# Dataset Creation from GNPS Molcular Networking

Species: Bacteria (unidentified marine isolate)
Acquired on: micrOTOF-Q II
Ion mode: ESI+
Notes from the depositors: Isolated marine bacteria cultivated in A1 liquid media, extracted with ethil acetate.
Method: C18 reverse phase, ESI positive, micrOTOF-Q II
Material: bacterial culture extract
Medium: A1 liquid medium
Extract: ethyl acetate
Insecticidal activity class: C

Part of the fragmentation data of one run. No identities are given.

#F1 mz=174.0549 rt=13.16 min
strong (>30%): 100.012 102.048 112.013 114.031
medium (5-30%): 99.004 112.916 113.119 117.060 129.041 130.055 146.052
weak (<5%): 114.147

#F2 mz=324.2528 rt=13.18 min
strong (>30%): 95.068 107.074 111.037 115.055 116.051 120.063 122.043 126.047 130.060 143.974 147.082 154.974 164.058 169.073 256.103 261.103 262.103 264.172 266.098 269.153 278.142 278.281 281.028 281.171 285.024 288.122 289.202 290.214 291.149 296.158 304.094 306.201 307.099 308.126 316.191 322.089

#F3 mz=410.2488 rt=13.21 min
strong (>30%): 410.250
medium (5-30%): 348.248 392.233
weak (<5%): 98.093 102.048 108.066 110.074 122.075 123.048 128.954 141.106 270.158 281.099 290.203 291.193 294.224 298.137 301.211 302.139 309.210 310.207 314.087 325.149 346.275 349.256 350.100 350.267 355.256 364.113 366.234 375.120 376.243 380.136 393.239 394.253 408.260

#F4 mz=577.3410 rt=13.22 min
strong (>30%): 577.335
medium (5-30%): 110.066 123.074 575.349
weak (<5%): 105.078 119.048 122.064 124.079 130.050 245.076 269.129 274.084 277.206 281.093 282.164 283.115 295.218 324.107 350.149 353.226 369.155 374.130 374.961 398.336 399.167 410.055 418.142 424.322 490.277 525.067 558.216 559.302 560.314 562.355 574.154 574.319

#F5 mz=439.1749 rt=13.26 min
strong (>30%): 439.176
medium (5-30%): 128.047 387.251 422.247
weak (<5%): 110.053 129.058 156.046 161.093 248.103 285.095 291.124 292.092 294.103 297.111 298.110 302.130 317.233 318.129 323.168 327.264 337.156 338.140 341.223 348.290 351.218 365.113 369.234 374.275 385.234 386.249 389.270 419.213 420.226 420.400 424.282 437.154

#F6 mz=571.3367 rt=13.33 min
strong (>30%): 571.335
medium (5-30%): 97.058 108.039 123.080 124.032 130.066 149.124 158.060 159.059 263.127 269.095 273.111 292.128 309.173 311.135 312.085 332.148 334.146 337.102 338.064 341.120 345.187 378.250 380.273 396.270 397.273 398.275 399.125 400.342 410.078 412.276 552.288 553.259 554.317 569.234 569.313

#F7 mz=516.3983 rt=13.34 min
strong (>30%): 514.328 516.398
medium (5-30%): 109.094 128.046 161.066 259.109 268.058 285.100 307.185 311.108 318.074 320.100 329.120 342.188 343.092 350.996 352.294 353.175 354.119 356.107 371.130 372.100 379.129 387.189 398.331 400.216 410.215 414.332 415.336 459.262 468.090 485.189 496.129 497.142 499.234 500.320

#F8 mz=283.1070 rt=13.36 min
strong (>30%): 265.092 283.106
medium (5-30%): 107.071 140.044 167.066 169.073 266.106 281.141
weak (<5%): 108.067 109.083 111.072 115.086 120.123 121.096 124.108 130.082 155.084 168.062 183.045 221.062 222.111 231.192 238.100 265.751 269.100 271.088 273.038

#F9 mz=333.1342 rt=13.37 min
strong (>30%): 91.050 333.134
medium (5-30%): 92.054 94.034 95.089 102.056 103.055 106.066 108.050 109.099 118.066 119.076 128.040 129.052 130.072 131.074 174.064 175.052 181.825 261.087 267.153 271.105 277.208 278.280 284.103 284.210 287.111 287.337 288.105 295.244 300.184 301.103 314.123 315.198 316.160 331.149

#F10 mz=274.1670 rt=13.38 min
strong (>30%): 272.114
medium (5-30%): 91.038 95.089 97.056 102.045 103.047 105.067 109.097 115.049 116.048 120.052 121.099 128.044 130.062 256.153 256.225 258.160 270.106 271.110
weak (<5%): 101.032 119.048 127.104 131.063 187.176 187.894 231.089 271.873

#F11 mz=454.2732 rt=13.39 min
strong (>30%): 452.258 454.275
medium (5-30%): 390.255 392.288 436.265
weak (<5%): 118.062 129.093 130.069 133.044 262.095 263.074 269.120 278.157 281.101 303.218 310.142 311.061 314.080 315.118 318.195 319.001 321.108 333.098 333.205 334.197 335.224 351.203 352.195 358.120 365.237 380.197 381.266 398.292 434.203 438.134

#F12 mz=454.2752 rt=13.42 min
strong (>30%): 452.255 454.275
medium (5-30%): 281.097 296.127 333.218 380.205 390.257 392.272 407.175 408.261 435.166 436.254
weak (<5%): 92.050 111.034 126.084 136.059 143.115 248.078 274.175 279.061 280.134 286.775 301.212 307.146 313.165 314.096 328.127 337.144 352.091 353.122 354.092 364.073 389.167 410.153 417.141 437.231

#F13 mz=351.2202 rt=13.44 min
strong (>30%): 105.066 109.062 118.067 129.058 131.063 159.112 168.068 251.077 264.070 265.140 270.038 279.219 280.285 286.161 290.061 295.194 297.218 306.245 307.116 313.221 314.210 315.184 317.147 318.095 331.229 335.165 335.996 349.123 349.245
medium (5-30%): 95.079 115.090 122.134 292.067 292.211 296.213 332.179

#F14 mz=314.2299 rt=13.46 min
strong (>30%): 95.074 102.051 116.051 120.066 130.073 277.218 312.155
medium (5-30%): 91.047 107.044 108.057 110.099 112.072 118.064 121.096 131.026 131.104 143.068 144.075 148.069 149.057 170.074 256.035 259.188 266.159 271.104 273.109 278.227 279.234 284.079 286.142 296.226 297.251 298.144 299.132 300.068 302.202

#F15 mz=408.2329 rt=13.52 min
strong (>30%): 392.250 408.233
medium (5-30%): 103.045 110.068 294.143 339.230 346.226 348.248 353.234 393.297 406.128 406.266
weak (<5%): 106.080 108.041 111.074 119.076 120.086 137.021 261.170 266.062 272.087 280.115 293.222 299.124 309.199 324.121 325.323 334.114 347.228 355.214 367.162 372.195 390.100 393.133 400.184 401.164

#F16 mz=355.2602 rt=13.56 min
strong (>30%): 355.261
medium (5-30%): 105.068 108.085 109.097 120.076 121.080 128.053 131.068 287.088 311.218 313.118 353.127 353.225
weak (<5%): 91.048 110.045 112.040 130.067 133.103 139.027 146.062 153.073 158.059 227.246 230.203 273.182 284.138 293.117 294.241 295.225 299.183 301.208 307.099 315.131 318.165 333.137 336.097

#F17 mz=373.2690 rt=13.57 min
strong (>30%): 355.259
medium (5-30%): 95.082 105.066 107.082 119.081 313.205 356.261 373.267
weak (<5%): 91.052 103.057 109.099 130.060 271.110 353.256

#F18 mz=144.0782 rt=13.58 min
strong (>30%): 112.023 113.029
medium (5-30%): 78.173 137.434

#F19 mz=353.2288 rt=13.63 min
strong (>30%): 353.227
medium (5-30%): 351.209
weak (<5%): 105.064 107.056 110.065 111.078 111.980 121.087 128.055 129.053 131.082 160.113 258.086 265.186 266.115 270.083 271.104 278.110 280.232 282.086 286.178 289.220 295.097 295.198 296.091 299.124 306.104 307.155 308.091 311.089 312.083 324.238 333.059 334.219 335.195 344.090

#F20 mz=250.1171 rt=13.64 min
strong (>30%): 107.033 109.049 134.044 182.047
medium (5-30%): 108.039 120.074 122.091 124.999 135.045 150.000
weak (<5%): 91.050 103.054 106.051 119.028 130.050 137.044 165.020 183.042

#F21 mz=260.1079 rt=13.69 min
strong (>30%): 260.105
medium (5-30%): 103.050 115.052 130.063 143.073
weak (<5%): 91.045 93.046 104.068 105.063 109.102 113.086 115.133 116.066 117.051 118.054 119.059 120.036 122.057 126.031 126.099 128.041 129.048 131.061 133.049 140.077 144.067 146.065 148.062 154.061 176.056 190.052 232.118 243.100 257.915 258.132

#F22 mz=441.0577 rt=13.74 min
strong (>30%): 439.174
medium (5-30%): 128.047 129.040 281.095 353.245 356.137 359.012 369.245 379.023 423.047
weak (<5%): 130.058 158.056 296.019 304.011 309.061 323.024 326.014 338.116 351.233 354.237 371.248 380.022 380.112 381.020 387.240 388.244 422.248 425.036

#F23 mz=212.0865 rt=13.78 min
strong (>30%): 113.037 140.048
medium (5-30%): 114.034 115.053 116.051 141.051 167.056 185.070
weak (<5%): 166.047

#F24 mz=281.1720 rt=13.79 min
strong (>30%): 108.042
medium (5-30%): 81.965 89.034 95.056 102.051 107.963 109.036 116.049 117.056 128.103 133.058 165.055 211.891 257.096 258.091 263.146 277.096 279.105

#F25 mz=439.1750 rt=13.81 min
strong (>30%): 439.174
medium (5-30%): 128.047 129.050
weak (<5%): 130.059 133.051 146.052 156.047 371.256 437.162

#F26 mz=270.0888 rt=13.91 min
strong (>30%): 113.038 140.047 270.086
medium (5-30%): 105.022 114.035 115.049 118.077 119.077 124.080 125.088 130.075 131.161 141.064 148.076 152.067 167.065 168.059 213.053 253.219 268.088
weak (<5%): 129.040 145.102 158.061 185.070 195.046 208.092 224.079 252.066

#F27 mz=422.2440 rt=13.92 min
strong (>30%): 422.249
medium (5-30%): 105.063 317.202 360.241 368.268 370.265 386.231 404.242 405.235 420.182
weak (<5%): 95.003 106.073 109.059 115.051 120.078 128.057 130.064 136.072 274.144 287.061 299.182 318.219 320.174 325.245 335.225 341.227 346.116 360.661 363.192 370.137 371.288 375.107 376.295 382.747 403.148 406.186

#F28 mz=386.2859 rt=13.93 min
strong (>30%): 352.239 384.319
medium (5-30%): 91.051 98.060 98.101 102.048 109.084 116.067 117.051 121.029 123.109 157.090 268.104 269.110 269.213 274.080 277.220 278.094 288.182 293.202 295.051 310.126 330.258 333.260 350.232 350.761 351.211 353.240 366.268 368.246 369.137 370.113 370.239 375.176 383.101 384.174

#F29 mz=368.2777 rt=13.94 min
strong (>30%): 295.226 352.248 366.250
medium (5-30%): 91.051 93.064 101.030 103.056 116.066 119.087 120.057 121.052 128.049 136.066 251.208 253.185 261.164 275.191 281.148 299.098 309.090 310.109 311.132 313.189 315.214 320.130 333.212 340.131 345.103 348.246 349.182 350.303 351.143 352.055 360.115 365.208 366.078

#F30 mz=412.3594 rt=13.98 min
strong (>30%): 412.354
medium (5-30%): 295.219 378.268 392.241 396.275 410.242
weak (<5%): 94.061 98.088 105.037 106.059 107.080 112.114 116.049 120.061 121.049 125.097 131.085 189.058 260.206 267.190 270.165 277.205 294.090 298.199 325.166 348.244 350.269 362.162 367.121 375.231 376.245 377.233 380.131 381.120 393.229 394.290

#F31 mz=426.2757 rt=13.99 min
strong (>30%): 353.242 371.255 424.266 426.281
medium (5-30%): 354.245 364.132 365.267 370.244 372.257 373.258 392.244 408.257 409.246
weak (<5%): 111.046 111.106 117.062 118.902 120.066 129.059 131.096 179.049 260.087 267.111 269.092 277.091 280.085 284.168 285.124 293.140 306.088 309.036 309.152 327.198 375.215 391.655 406.268

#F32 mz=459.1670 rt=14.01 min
strong (>30%): 302.115
medium (5-30%): 130.063 158.060 274.116 303.121 459.174

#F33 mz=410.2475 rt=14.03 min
strong (>30%): 350.264 392.247 410.246
medium (5-30%): 99.075 101.053 105.063 107.047 111.038 111.145 130.060 193.091 263.120 268.099 275.211 282.098 291.194 292.207 293.201 298.152 311.198 342.149 348.243 349.180 361.150 369.146 374.233 380.246 393.094 393.245 394.255 408.234
weak (<5%): 108.051 151.106 290.204 299.188 314.125

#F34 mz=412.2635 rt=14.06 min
strong (>30%): 412.263
medium (5-30%): 350.268 394.257 410.248
weak (<5%): 102.051 105.059 110.057 112.107 117.052 120.058 128.055 212.757 252.074 268.125 274.113 285.202 286.187 293.201 296.095 298.156 299.150 306.087 310.186 311.225 323.102 334.131 342.231 348.260 351.276 369.134 376.240 378.255 392.217 393.257 395.261 396.271

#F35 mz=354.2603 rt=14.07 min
strong (>30%): 92.039 93.069 95.089 103.047 106.053 107.044 112.037 120.072 128.044 131.070 132.039 134.093 144.078 223.990 236.094 266.134 273.177 274.042 276.091 277.047 283.148 289.129 290.266 301.209 302.067 307.039 307.724 308.138 312.126 319.151 336.125 336.246 337.131 352.180
medium (5-30%): 280.126 314.130

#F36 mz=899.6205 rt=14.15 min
strong (>30%): 355.257 392.271 456.305 510.340 532.294
medium (5-30%): 103.060 116.070 273.114 284.128 285.083 302.088 314.226 315.216 332.245 337.236 350.118 354.255 373.270 374.244 383.125 390.273 391.143 391.284 393.252 412.247 438.248 439.281 441.160 471.222 490.179 497.232 504.261 512.184 516.288 602.275 814.343

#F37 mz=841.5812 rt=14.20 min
strong (>30%): 337.250 338.254 390.279 410.241 422.251 426.271 436.265 454.275 456.309 474.318 475.314 492.326 510.337 511.347
medium (5-30%): 211.857 295.196 299.028 320.249 373.179 384.206 393.158 412.250 413.276 423.263 427.255 439.311 440.253 442.187 452.265 453.208 457.309 458.312 486.273 493.342 512.194 512.347

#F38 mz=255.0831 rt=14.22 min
strong (>30%): 128.049 154.064 155.062
medium (5-30%): 103.050 105.031 113.035 116.047 117.052 127.052 129.049 130.155 140.047 142.054 145.061 146.063 167.055 179.065 181.075 227.079
weak (<5%): 94.056 101.035 115.052 118.063 130.073 141.054 152.052 153.061 156.063 228.080

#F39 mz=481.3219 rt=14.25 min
strong (>30%): 335.240 410.265 412.276 428.276 430.294 431.301
medium (5-30%): 93.064 105.065 107.082 119.080 310.808 325.081 336.249 337.244 347.180 353.237 355.127 360.244 371.230 411.265 413.279 419.141 429.294 437.116 438.107 444.317 446.290 448.300 461.239 462.305 463.142 464.304 465.295 466.304 479.230 481.317

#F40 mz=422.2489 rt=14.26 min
strong (>30%): 422.247
medium (5-30%): 404.238
weak (<5%): 105.068 110.072 129.023 158.061 166.077 262.063 270.185 283.780 290.132 298.136 303.110 317.206 318.207 320.150 335.227 336.237 350.200 352.255 353.230 360.246 361.252 369.248 370.266 371.273 374.161 387.246 388.271 405.250 406.259 407.201 420.178
